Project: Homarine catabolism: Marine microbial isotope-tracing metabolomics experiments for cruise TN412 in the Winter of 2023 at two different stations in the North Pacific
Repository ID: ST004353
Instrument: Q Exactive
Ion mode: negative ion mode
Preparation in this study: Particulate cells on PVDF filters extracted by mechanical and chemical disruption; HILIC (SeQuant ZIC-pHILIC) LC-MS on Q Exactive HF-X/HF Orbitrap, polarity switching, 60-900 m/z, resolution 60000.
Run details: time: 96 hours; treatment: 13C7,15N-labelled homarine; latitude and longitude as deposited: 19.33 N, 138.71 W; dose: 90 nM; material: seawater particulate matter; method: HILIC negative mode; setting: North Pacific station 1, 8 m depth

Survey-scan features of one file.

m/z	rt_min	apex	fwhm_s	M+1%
91.039	23.43	3.0e4	19	-
214.080	23.45	1.4e5	55	-
99.925	23.46	3.9e4	13	-
136.949	23.46	3.5e4	17	-
174.965	23.49	5.3e4	49	-
114.933	23.49	4.2e4	22	-
283.630	23.52	4.0e4	40	-
134.985	23.54	5.4e4	62	-
142.962	23.54	3.7e4	7	-
256.911	23.54	3.5e4	9	-
244.904	23.57	4.6e4	10	-
148.112	23.57	3.2e4	18	-
122.967	23.60	1.2e5	16	-
181.958	23.60	3.3e4	14	-
146.024	23.62	4.3e4	13	-
61.005	23.63	4.8e4	20	-
61.010	23.63	4.7e4	8	-
157.011	23.63	4.4e4	41	-
412.850	23.63	3.3e4	4	-
214.081	23.65	1.4e5	21	-
346.877	23.65	5.9e4	16	-
304.921	23.65	5.4e4	23	-
152.034	23.65	3.6e4	11	-
78.918	23.66	4.4e4	9	-
109.941	23.66	3.4e4	11	-
61.004	23.68	4.4e4	7	-
126.066	23.68	2.9e4	10	-
139.062	23.69	4.2e4	6	-
247.912	23.71	6.4e4	11	-
156.056	23.71	3.7e4	6	-
115.003	23.71	2.9e4	12	-
239.923	23.73	5.8e4	12	-
137.046	23.74	1.1e5	10	-
61.027	23.74	8.2e4	17	-
292.906	23.74	7.5e4	9	-
200.957	23.74	5.2e4	25	-
144.110	23.74	2.4e4	7	-
262.908	23.76	7.6e4	13	-
300.894	23.76	7.1e4	12	-
286.923	23.76	5.7e4	14	-
333.881	23.76	5.6e4	13	-
165.066	23.76	4.2e4	13	-
438.866	23.76	3.8e4	8	-
312.902	23.77	1.3e5	11	-
345.888	23.77	7.8e4	10	-
112.051	23.77	7.6e4	14	-
484.838	23.77	5.7e4	7	-
266.930	23.77	5.3e4	24	-
61.009	23.77	4.3e4	9	-
211.278	23.77	3.3e4	5	-
120.971	23.81	2.2e5	82	-
386.863	23.81	5.6e4	6	-
418.867	23.82	1.2e5	11	-
352.895	23.82	8.4e4	18	-
259.920	23.82	7.9e4	13	-
99.925	23.82	4.8e4	4	-
132.029	23.82	3.5e4	10	-
406.859	23.84	7.3e4	10	-
378.874	23.84	5.7e4	17	-
90.018	23.84	5.1e4	7	-
215.069	23.84	4.8e4	16	-
123.981	23.84	3.9e4	6	-
398.871	23.85	9.1e4	7	-
152.035	23.85	3.7e4	6	-
194.057	23.88	2.5e5	21	-
153.041	23.88	1.3e5	13	-
203.094	23.88	8.9e4	10	-
122.071	23.88	6.3e4	12	-
151.033	23.88	5.4e4	12	-
504.835	23.88	5.2e4	7	-
151.039	23.88	4.9e4	51	-
112.027	23.88	4.7e4	17	-
177.041	23.90	2.3e5	23	-
96.019	23.90	2.2e5	26	-
135.038	23.90	1.3e5	18	-
223.084	23.90	9.8e4	16	-
166.025	23.90	9.3e4	18	-
174.078	23.90	7.3e4	20	-
417.856	23.90	6.7e4	9	-
152.082	23.90	5.6e4	6	-
192.052	23.90	5.5e4	8	-
183.052	23.90	4.9e4	7	-
202.062	23.90	4.9e4	8	-
151.062	23.91	2.3e5	21	-
87.019	23.91	2.2e5	25	-
94.040	23.91	2.1e5	21	-
115.050	23.91	1.9e5	23	-
141.066	23.91	1.7e5	18	-
180.077	23.91	1.7e5	25	-
209.068	23.91	1.7e5	23	-
153.066	23.91	1.4e5	11	-
93.045	23.91	1.4e5	22	-
143.035	23.91	1.0e5	12	-
208.073	23.91	1.0e5	18	-
178.025	23.91	9.4e4	12	-
109.023	23.91	9.2e4	10	-
106.016	23.91	9.1e4	8	-
184.072	23.91	8.8e4	14	-
364.873	23.91	8.6e4	15	-
178.073	23.91	8.2e4	11	-
169.025	23.91	8.1e4	8	-
64.018	23.91	8.0e4	9	-
75.019	23.91	7.4e4	12	-
97.011	23.91	7.2e4	18	-
142.025	23.91	7.2e4	19	-
210.079	23.91	5.3e4	10	-
181.036	23.91	5.1e4	7	-
262.095	23.91	5.0e4	8	-
212.132	23.91	5.0e4	15	-
127.014	23.93	2.4e5	23	-
462.850	23.93	1.7e5	5	-
442.854	23.93	1.4e5	6	-
186.078	23.93	1.4e5	20	-
165.078	23.93	1.4e5	22	-
283.907	23.93	1.4e5	7	-
84.044	23.93	1.1e5	13	-
159.040	23.93	9.7e4	9	-
450.843	23.93	8.3e4	9	-
198.078	23.93	7.8e4	20	-
80.000	23.93	7.4e4	11	-
397.860	23.93	6.9e4	9	-
185.057	23.93	6.0e4	14	-
143.071	23.93	5.9e4	14	-
226.880	23.93	5.8e4	9	-
157.025	23.93	5.7e4	11	-
196.072	23.95	1.2e5	15	-
195.088	23.95	9.3e4	14	-
204.089	23.95	8.7e4	21	-
171.138	23.95	8.4e4	8	-
291.896	23.95	8.3e4	17	-
165.049	23.95	7.5e4	12	-
344.878	23.95	7.2e4	9	-
181.061	23.95	6.5e4	12	-
121.029	23.96	1.9e5	8	-
101.023	23.96	1.7e5	24	-
183.067	23.96	9.3e4	11	-
250.921	23.96	7.3e4	15	-
190.062	23.98	1.9e5	23	-
96.032	23.98	1.6e5	8	-
163.051	23.98	1.4e5	21	-
207.089	23.98	1.3e5	20	-
151.014	23.98	1.1e5	14	-
141.001	23.98	1.1e5	28	-
165.066	23.98	1.1e5	13	-
119.035	23.98	1.0e5	17	-
153.049	23.98	9.8e4	8	-
146.055	23.98	9.7e4	16	-
126.066	23.98	8.0e4	12	-
147.019	23.98	7.7e4	7	-
185.083	23.98	7.4e4	12	-
80.024	23.98	7.4e4	13	-
241.085	23.98	7.2e4	13	-
114.038	23.98	6.0e4	12	-
167.046	23.99	2.5e5	21	-
180.041	23.99	2.3e5	26	-
147.030	23.99	2.1e5	25	-
108.056	23.99	2.1e5	26	-
192.077	23.99	1.2e5	17	-
89.023	23.99	1.1e5	14	-
228.089	23.99	1.0e5	18	-
140.034	23.99	1.0e5	16	-
184.062	23.99	1.0e5	14	-
61.036	23.99	9.7e4	18	-
106.016	23.99	9.6e4	8	-
169.061	23.99	9.5e4	17	-
197.068	23.99	8.7e4	16	-
246.100	23.99	8.6e4	8	-
231.089	23.99	8.2e4	10	-
82.016	23.99	8.1e4	10	-
176.065	23.99	6.6e4	14	-
210.059	24.01	2.2e5	20	-
146.072	24.01	1.7e5	21	-
172.051	24.01	1.7e5	17	-
217.073	24.01	1.6e5	18	-
207.052	24.01	1.4e5	21	-
93.028	24.01	1.4e5	21	-
108.044	24.01	1.3e5	13	-
219.089	24.01	1.3e5	20	-
162.078	24.01	1.1e5	15	-
164.065	24.01	1.0e5	10	-
112.998	24.01	9.7e4	17	-
148.015	24.01	8.8e4	13	-
183.041	24.01	7.6e4	10	-
165.041	24.02	2.2e5	23	-
158.035	24.02	2.1e5	22	-
221.068	24.02	1.7e5	18	-
147.056	24.02	1.5e5	16	-
160.062	24.02	1.2e5	19	-
230.068	24.02	1.2e5	19	-
144.020	24.02	1.1e5	13	-
99.007	24.02	1.1e5	18	-
139.062	24.02	1.0e5	15	-
161.035	24.02	7.9e4	13	-
162.030	24.04	2.5e5	22	-
214.081	24.04	1.7e5	30	-
88.003	24.04	1.6e5	21	-
235.084	24.04	1.2e5	16	-
191.093	24.04	1.0e5	18	-
103.029	24.04	8.4e4	20	-
229.073	24.04	7.7e4	10	-
